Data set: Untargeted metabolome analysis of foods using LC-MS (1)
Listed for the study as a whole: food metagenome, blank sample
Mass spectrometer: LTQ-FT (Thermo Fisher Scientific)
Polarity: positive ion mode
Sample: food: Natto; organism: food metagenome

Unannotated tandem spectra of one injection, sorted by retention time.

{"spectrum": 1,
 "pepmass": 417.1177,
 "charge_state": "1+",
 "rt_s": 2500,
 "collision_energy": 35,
 "peaks": {"255.0856": 1.000}}

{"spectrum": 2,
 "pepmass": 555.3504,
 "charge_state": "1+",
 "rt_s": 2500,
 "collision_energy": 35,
 "peaks": {"197.0153": 0.075,"328.2908": 0.948,"379.0858": 0.026,"406.4825": 0.037,"407.1660": 0.143,"424.2774": 0.079,"440.1826": 0.038,"520.2286": 0.050,"537.3326": 1.000,"538.2363": 0.174}}

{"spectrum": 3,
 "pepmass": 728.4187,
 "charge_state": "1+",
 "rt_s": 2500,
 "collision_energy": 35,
 "peaks": {"413.2277": 0.059,"480.3134": 0.034,"498.2946": 0.114,"544.3366": 1.000,"545.4153": 0.251,"579.2482": 0.036,"597.3218": 0.599,"598.4196": 0.167,"710.4155": 0.081,"711.4478": 0.023}}

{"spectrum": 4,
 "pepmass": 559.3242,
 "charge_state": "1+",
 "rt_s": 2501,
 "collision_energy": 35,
 "peaks": {"243.1136": 0.034,"260.1055": 0.541,"296.1942": 0.037,"300.1389": 0.475,"368.2542": 0.040,"413.1622": 1.000,"428.2546": 0.026,"446.2096": 0.050,"540.5783": 0.042,"541.3536": 0.073}}

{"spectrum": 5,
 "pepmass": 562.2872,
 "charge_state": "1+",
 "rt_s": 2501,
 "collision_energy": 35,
 "peaks": {"187.0735": 0.360,"334.2053": 0.561,"335.2318": 0.107,"376.1310": 0.112,"455.1364": 0.254,"456.2101": 0.076,"473.2621": 0.159,"526.3165": 0.065,"544.2808": 1.000,"545.3496": 0.342}}

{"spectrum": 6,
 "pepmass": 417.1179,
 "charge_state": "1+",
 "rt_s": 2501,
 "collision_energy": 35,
 "peaks": {"255.0439": 1.000}}

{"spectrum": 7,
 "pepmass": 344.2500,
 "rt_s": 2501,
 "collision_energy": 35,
 "peaks": {"185.0986": 0.108,"213.0159": 1.000,"326.1344": 0.033}}

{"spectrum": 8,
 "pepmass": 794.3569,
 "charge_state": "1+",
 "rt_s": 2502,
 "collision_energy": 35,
 "peaks": {"500.1657": 0.227,"516.2162": 0.183,"528.2181": 0.318,"546.2112": 0.781,"564.2598": 0.576,"617.2977": 0.213,"635.2997": 0.274,"645.3060": 0.516,"663.3087": 1.000,"776.4597": 0.353}}

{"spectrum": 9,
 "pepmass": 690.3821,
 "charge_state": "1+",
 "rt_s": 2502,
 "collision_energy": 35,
 "peaks": {"226.0439": 0.078,"374.1248": 0.044,"391.2855": 1.000,"392.3580": 0.130,"490.2939": 0.095,"491.3895": 0.020,"525.2836": 0.049,"672.3619": 0.064,"673.3589": 0.036}}

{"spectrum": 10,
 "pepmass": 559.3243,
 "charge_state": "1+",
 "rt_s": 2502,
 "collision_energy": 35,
 "peaks": {"260.1885": 0.591,"296.1884": 0.029,"300.0766": 0.526,"368.2853": 0.045,"413.1111": 1.000,"428.3349": 0.038,"446.2062": 0.047,"540.2774": 0.040,"541.3345": 0.064,"550.0934": 0.045}}

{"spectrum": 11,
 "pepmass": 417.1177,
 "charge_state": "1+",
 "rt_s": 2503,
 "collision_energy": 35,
 "peaks": {"255.0520": 1.000}}

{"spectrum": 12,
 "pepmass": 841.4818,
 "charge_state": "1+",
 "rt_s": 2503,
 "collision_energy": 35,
 "peaks": {"563.3936": 0.261,"629.4206": 1.000}}

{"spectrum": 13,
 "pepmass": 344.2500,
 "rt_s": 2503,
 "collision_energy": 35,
 "peaks": {"185.1724": 0.129,"213.0015": 1.000,"326.0016": 0.023}}

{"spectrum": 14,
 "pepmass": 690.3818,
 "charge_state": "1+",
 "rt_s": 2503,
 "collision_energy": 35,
 "peaks": {"226.0707": 0.073,"374.2669": 0.038,"391.2383": 1.000,"392.4053": 0.161,"490.4026": 0.081,"525.3095": 0.062,"672.4189": 0.062,"673.3760": 0.034}}

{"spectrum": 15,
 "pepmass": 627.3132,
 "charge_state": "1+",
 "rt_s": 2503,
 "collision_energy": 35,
 "peaks": {"277.1825": 0.185,"333.2331": 0.446,"334.2338": 0.179,"351.1921": 0.845,"405.1484": 0.791,"407.2025": 0.419,"462.2071": 0.750,"478.1901": 1.000,"496.3362": 0.221,"609.3234": 0.853}}

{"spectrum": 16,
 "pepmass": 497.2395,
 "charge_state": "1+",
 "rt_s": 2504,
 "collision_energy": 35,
 "peaks": {"263.0951": 1.000}}

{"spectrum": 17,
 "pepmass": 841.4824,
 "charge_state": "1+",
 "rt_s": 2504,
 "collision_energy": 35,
 "peaks": {"351.3223": 0.025,"563.3638": 0.287,"629.4304": 1.000}}

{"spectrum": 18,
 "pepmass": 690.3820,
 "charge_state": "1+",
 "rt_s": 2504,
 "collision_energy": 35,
 "peaks": {"226.0898": 0.074,"374.3272": 0.033,"391.2546": 1.000,"392.2920": 0.168,"490.3481": 0.084,"491.4100": 0.021,"507.2328": 0.021,"525.3177": 0.061,"672.4388": 0.050,"673.3618": 0.030}}

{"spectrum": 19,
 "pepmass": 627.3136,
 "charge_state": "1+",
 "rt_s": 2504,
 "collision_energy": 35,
 "peaks": {"277.1737": 0.190,"333.2363": 0.675,"334.1918": 0.191,"351.2656": 1.000,"405.1711": 0.995,"407.1333": 0.336,"462.2980": 0.809,"478.2162": 0.909,"609.2955": 0.818,"610.3623": 0.217}}

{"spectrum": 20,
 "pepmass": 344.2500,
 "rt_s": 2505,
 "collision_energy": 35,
 "peaks": {"185.1269": 0.162,"213.0075": 1.000,"227.0631": 0.042,"321.9415": 0.030,"325.7858": 0.053,"326.4062": 0.027,"335.9558": 0.032}}

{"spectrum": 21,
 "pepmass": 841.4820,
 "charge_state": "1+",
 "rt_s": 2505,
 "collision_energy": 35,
 "peaks": {"351.3608": 0.023,"563.4039": 0.264,"629.4232": 1.000}}

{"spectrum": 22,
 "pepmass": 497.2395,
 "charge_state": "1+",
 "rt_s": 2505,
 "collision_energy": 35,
 "peaks": {"263.1034": 1.000,"331.9269": 0.020}}

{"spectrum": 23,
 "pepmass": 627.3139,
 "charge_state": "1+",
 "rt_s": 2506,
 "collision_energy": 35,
 "peaks": {"277.1183": 0.272,"333.2228": 0.570,"334.1135": 0.211,"351.1729": 0.853,"405.2451": 1.000,"407.1945": 0.195,"462.1911": 0.736,"478.2471": 0.665,"609.2846": 0.833,"610.3897": 0.259}}

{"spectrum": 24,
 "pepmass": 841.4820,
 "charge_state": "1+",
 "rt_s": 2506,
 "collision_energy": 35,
 "peaks": {"351.2352": 0.022,"563.4299": 0.299,"564.4773": 0.067,"629.3962": 1.000,"630.4141": 0.303}}

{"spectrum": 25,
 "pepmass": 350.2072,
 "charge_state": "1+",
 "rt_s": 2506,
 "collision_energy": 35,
 "peaks": {"120.0627": 0.036,"157.0088": 0.216,"166.0477": 0.215,"184.9558": 1.000,"237.1093": 0.027,"332.1931": 0.047,"333.1216": 0.021}}

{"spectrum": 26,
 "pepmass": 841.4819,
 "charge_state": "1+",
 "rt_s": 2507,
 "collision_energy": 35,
 "peaks": {"351.2975": 0.020,"563.3998": 0.298,"564.4417": 0.078,"629.4083": 1.000,"630.5020": 0.316}}

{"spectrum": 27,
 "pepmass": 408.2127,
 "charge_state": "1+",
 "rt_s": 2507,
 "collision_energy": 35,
 "peaks": {"215.1564": 0.146,"216.0811": 0.089,"243.0675": 0.915,"244.1570": 1.000,"277.0995": 0.048,"278.1331": 0.054,"373.1666": 0.029,"390.4254": 0.166,"391.1912": 0.460,"400.2009": 0.047}}

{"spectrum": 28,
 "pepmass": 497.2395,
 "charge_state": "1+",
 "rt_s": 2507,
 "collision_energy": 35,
 "peaks": {"263.1278": 1.000,"348.2019": 0.025,"381.0828": 0.033,"382.0830": 0.040,"479.3292": 0.032,"488.1185": 0.028}}

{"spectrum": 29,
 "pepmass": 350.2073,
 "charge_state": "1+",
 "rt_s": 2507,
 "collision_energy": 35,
 "peaks": {"157.0433": 0.166,"166.0854": 0.212,"184.9960": 1.000,"237.1381": 0.020,"287.1279": 0.025,"305.2086": 0.021,"332.0489": 0.063}}

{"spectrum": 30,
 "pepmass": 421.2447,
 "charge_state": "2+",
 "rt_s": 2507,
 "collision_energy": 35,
 "peaks": {"226.8064": 0.511,"331.2182": 0.559,"338.4424": 1.000,"377.7769": 0.604,"403.3270": 0.632,"414.8054": 0.896,"657.3127": 0.488,"724.5942": 0.750,"725.4908": 0.812,"727.7755": 0.467}}

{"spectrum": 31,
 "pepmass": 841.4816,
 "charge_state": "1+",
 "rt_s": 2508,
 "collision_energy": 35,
 "peaks": {"351.3129": 0.023,"563.4188": 0.272,"564.5134": 0.089,"629.4288": 1.000,"630.3981": 0.277}}

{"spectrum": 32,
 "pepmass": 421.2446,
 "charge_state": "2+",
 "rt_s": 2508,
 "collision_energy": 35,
 "peaks": {"156.4385": 0.538,"299.0412": 0.568,"331.8961": 1.000,"355.9046": 0.490,"386.6433": 0.829,"397.7176": 0.943,"411.4111": 0.784,"563.2283": 0.677,"614.5977": 0.844,"725.5172": 0.548}}

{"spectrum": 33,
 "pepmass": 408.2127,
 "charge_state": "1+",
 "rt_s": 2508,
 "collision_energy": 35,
 "peaks": {"131.9607": 0.030,"215.0878": 0.078,"216.0845": 0.093,"243.0468": 1.000,"244.0884": 0.936,"277.3275": 0.036,"278.2419": 0.026,"334.0081": 0.022,"391.2362": 0.328}}

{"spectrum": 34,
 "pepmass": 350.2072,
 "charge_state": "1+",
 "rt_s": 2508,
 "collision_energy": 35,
 "peaks": {"120.0424": 0.034,"157.0488": 0.147,"166.1207": 0.197,"185.0072": 1.000,"332.1138": 0.040}}

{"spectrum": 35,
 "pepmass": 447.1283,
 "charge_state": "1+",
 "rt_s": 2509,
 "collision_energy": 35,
 "peaks": {"224.9741": 0.126,"232.9424": 0.148,"242.0165": 0.771,"285.1775": 1.000,"297.2611": 0.106,"315.1739": 0.140,"333.1103": 0.087,"334.2456": 0.095,"428.2437": 0.516,"429.2876": 0.131}}

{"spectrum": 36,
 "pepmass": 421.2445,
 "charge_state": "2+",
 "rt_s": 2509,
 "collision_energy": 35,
 "peaks": {"185.0424": 0.091,"213.0519": 0.217,"255.9871": 0.062,"279.1813": 0.346,"315.2542": 0.171,"563.3873": 1.000,"629.3900": 0.652,"660.6180": 0.044,"724.6389": 0.047,"725.6628": 0.053}}

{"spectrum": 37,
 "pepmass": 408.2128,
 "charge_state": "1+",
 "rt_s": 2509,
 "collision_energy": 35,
 "peaks": {"215.0612": 0.111,"216.1052": 0.095,"243.0678": 1.000,"244.1156": 0.852,"259.0268": 0.034,"276.9906": 0.048,"278.1258": 0.029,"295.9685": 0.027,"391.2007": 0.554,"400.0739": 0.034}}

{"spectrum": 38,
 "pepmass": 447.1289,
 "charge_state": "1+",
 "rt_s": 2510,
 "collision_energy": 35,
 "peaks": {"225.0049": 0.094,"233.1889": 0.071,"234.0712": 0.066,"242.0852": 0.520,"276.2816": 0.054,"282.0739": 0.046,"285.2418": 1.000,"297.1669": 0.063,"315.1549": 0.123,"428.2895": 0.367}}

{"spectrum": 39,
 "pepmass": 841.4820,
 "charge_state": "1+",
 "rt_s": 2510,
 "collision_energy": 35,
 "peaks": {"563.4249": 0.133,"564.4440": 0.287,"565.5225": 0.058,"629.4354": 0.333,"630.4008": 1.000,"631.4393": 0.321}}

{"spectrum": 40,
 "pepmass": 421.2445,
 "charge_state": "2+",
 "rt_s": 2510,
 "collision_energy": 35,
 "peaks": {"185.0413": 0.072,"213.0118": 0.242,"279.2552": 0.416,"315.2367": 0.223,"330.6170": 0.030,"563.4183": 1.000,"564.5001": 0.087,"629.4337": 0.936,"630.4789": 0.122,"660.5245": 0.045}}

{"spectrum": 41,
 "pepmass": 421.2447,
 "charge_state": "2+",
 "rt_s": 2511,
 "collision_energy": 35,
 "peaks": {"185.0283": 0.079,"213.0332": 0.243,"279.1461": 0.399,"280.2559": 0.029,"315.3135": 0.315,"563.3963": 1.000,"564.4957": 0.163,"629.3892": 0.838,"630.4786": 0.178,"660.4031": 0.036}}

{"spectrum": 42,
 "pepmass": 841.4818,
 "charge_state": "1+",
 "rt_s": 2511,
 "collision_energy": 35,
 "peaks": {"563.4043": 0.196,"564.4560": 0.331,"565.5062": 0.111,"629.5392": 0.473,"630.4564": 1.000,"631.5113": 0.447}}

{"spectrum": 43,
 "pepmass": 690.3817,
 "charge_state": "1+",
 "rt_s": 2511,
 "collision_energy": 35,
 "peaks": {"225.9867": 0.112,"227.0662": 0.078,"391.2264": 0.648,"392.2441": 1.000,"393.2560": 0.768,"491.3235": 0.054,"492.4098": 0.086,"526.3334": 0.060,"527.3622": 0.077,"674.3730": 0.165}}

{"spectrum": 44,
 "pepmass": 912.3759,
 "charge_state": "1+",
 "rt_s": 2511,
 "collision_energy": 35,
 "peaks": {"527.2249": 0.159,"545.3074": 0.226,"662.3030": 0.186,"672.3914": 0.213,"690.2303": 0.917,"700.4252": 0.586,"708.3727": 1.000,"736.3398": 0.158,"754.3770": 0.514,"894.3550": 0.512}}

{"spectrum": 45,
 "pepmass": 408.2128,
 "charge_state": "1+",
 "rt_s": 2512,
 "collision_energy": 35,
 "peaks": {"131.9402": 0.036,"215.1446": 0.129,"243.0498": 1.000,"259.0185": 0.025,"276.0750": 0.036,"277.1239": 0.155,"372.0730": 0.037,"390.1209": 0.644}}

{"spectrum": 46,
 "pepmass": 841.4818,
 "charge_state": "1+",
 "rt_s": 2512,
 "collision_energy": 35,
 "peaks": {"351.2949": 0.025,"563.5359": 0.195,"564.4406": 0.297,"565.5167": 0.119,"629.5667": 0.446,"630.4528": 1.000,"631.3928": 0.584}}

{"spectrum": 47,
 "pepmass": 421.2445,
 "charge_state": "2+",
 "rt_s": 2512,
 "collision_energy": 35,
 "peaks": {"185.1077": 0.078,"213.0338": 0.252,"279.1287": 0.416,"280.1957": 0.054,"315.2751": 0.275,"412.1299": 0.028,"563.3715": 0.888,"564.4518": 0.181,"629.4188": 1.000,"630.4861": 0.293}}

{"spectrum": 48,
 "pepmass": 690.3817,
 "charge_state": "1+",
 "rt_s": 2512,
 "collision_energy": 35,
 "peaks": {"226.0353": 0.090,"391.2094": 0.521,"392.2429": 1.000,"393.2277": 0.680,"491.2729": 0.080,"492.3910": 0.108,"527.3979": 0.096,"656.4615": 0.064,"673.7990": 0.069,"674.4586": 0.120}}

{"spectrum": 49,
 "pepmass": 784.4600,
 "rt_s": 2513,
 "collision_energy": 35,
 "peaks": {"340.1990": 0.071,"409.4714": 0.097,"454.3604": 0.078,"471.3514": 1.000,"584.3436": 0.323,"635.4584": 0.211,"653.3143": 0.224,"748.4191": 0.092,"766.5087": 0.194,"767.4636": 0.098}}

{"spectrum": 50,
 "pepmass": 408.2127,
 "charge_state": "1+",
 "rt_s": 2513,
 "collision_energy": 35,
 "peaks": {"132.0256": 0.040,"215.1619": 0.135,"243.1022": 1.000,"249.0102": 0.020,"259.1071": 0.044,"276.0806": 0.066,"277.0623": 0.194,"372.1902": 0.033,"390.1284": 0.770}}

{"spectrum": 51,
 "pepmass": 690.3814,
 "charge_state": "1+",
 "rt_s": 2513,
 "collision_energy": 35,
 "peaks": {"226.0696": 0.086,"391.2244": 0.680,"392.2449": 1.000,"393.3428": 0.496,"491.3197": 0.094,"492.4160": 0.065,"526.3311": 0.056,"527.3203": 0.072,"673.3345": 0.047,"674.3880": 0.130}}

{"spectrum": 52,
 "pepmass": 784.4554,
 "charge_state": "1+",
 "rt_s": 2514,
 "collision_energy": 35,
 "peaks": {"340.1863": 0.082,"453.3087": 0.079,"454.3105": 0.109,"471.4167": 1.000,"584.4623": 0.356,"635.3667": 0.164,"636.2278": 0.167,"653.3831": 0.240,"766.6104": 0.258,"767.5898": 0.083}}

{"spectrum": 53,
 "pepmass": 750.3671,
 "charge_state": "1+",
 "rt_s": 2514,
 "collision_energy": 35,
 "peaks": {"297.2158": 0.137,"433.3287": 0.216,"449.3141": 0.155,"562.3140": 0.157,"567.1674": 0.114,"580.2745": 1.000,"601.2410": 0.637,"619.2898": 0.785,"732.4040": 0.516,"733.5530": 0.141}}

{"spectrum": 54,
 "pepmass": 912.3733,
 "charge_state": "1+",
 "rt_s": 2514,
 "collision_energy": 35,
 "peaks": {"509.0974": 0.344,"527.2393": 0.342,"545.3067": 0.239,"563.3193": 0.196,"672.3077": 0.225,"690.3384": 0.960,"700.4252": 0.773,"708.2624": 1.000,"754.3409": 0.888,"894.3896": 0.473}}

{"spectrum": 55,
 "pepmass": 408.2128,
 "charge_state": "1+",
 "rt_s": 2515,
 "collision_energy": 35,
 "peaks": {"132.0226": 0.036,"215.1713": 0.159,"243.0117": 1.000,"259.0671": 0.047,"276.0072": 0.078,"277.1183": 0.332,"372.1389": 0.054,"390.1164": 0.868}}

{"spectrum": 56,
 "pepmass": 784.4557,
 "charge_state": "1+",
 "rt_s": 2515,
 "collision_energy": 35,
 "peaks": {"454.2865": 0.096,"471.3172": 1.000,"584.4890": 0.212,"635.3506": 0.439,"636.4186": 0.111,"653.4243": 0.311,"748.4600": 0.116,"749.4667": 0.107,"766.4175": 0.182,"767.4634": 0.180}}

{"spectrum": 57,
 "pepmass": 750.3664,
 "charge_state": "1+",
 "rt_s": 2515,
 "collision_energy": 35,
 "peaks": {"253.2688": 0.187,"433.3940": 0.468,"463.4407": 0.185,"573.4426": 0.184,"575.4986": 0.203,"580.3052": 1.000,"583.5872": 0.272,"601.3158": 0.647,"619.2957": 0.495,"732.5256": 0.829}}

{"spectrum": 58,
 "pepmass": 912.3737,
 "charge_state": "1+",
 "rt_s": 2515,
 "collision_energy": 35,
 "peaks": {"509.1719": 0.167,"527.2944": 0.437,"545.2547": 0.346,"550.2371": 0.182,"672.3123": 0.184,"690.2983": 1.000,"700.4600": 0.676,"708.4105": 0.945,"754.2562": 0.860,"894.4273": 0.913}}

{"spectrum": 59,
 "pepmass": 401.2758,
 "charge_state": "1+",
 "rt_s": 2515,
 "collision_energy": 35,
 "peaks": {"174.9794": 0.346,"185.0939": 0.457,"188.1068": 0.311,"213.1785": 0.910,"240.1473": 0.290,"242.2336": 0.614,"266.2715": 0.408,"270.2679": 0.704,"284.2046": 1.000,"392.3248": 0.555}}

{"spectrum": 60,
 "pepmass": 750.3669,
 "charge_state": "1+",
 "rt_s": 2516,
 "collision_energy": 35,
 "peaks": {"401.3380": 0.323,"433.2537": 0.389,"454.4202": 0.356,"490.3204": 0.499,"562.2386": 0.478,"580.3214": 1.000,"601.4800": 0.380,"619.2977": 0.927,"731.8829": 0.463,"732.5990": 0.807}}
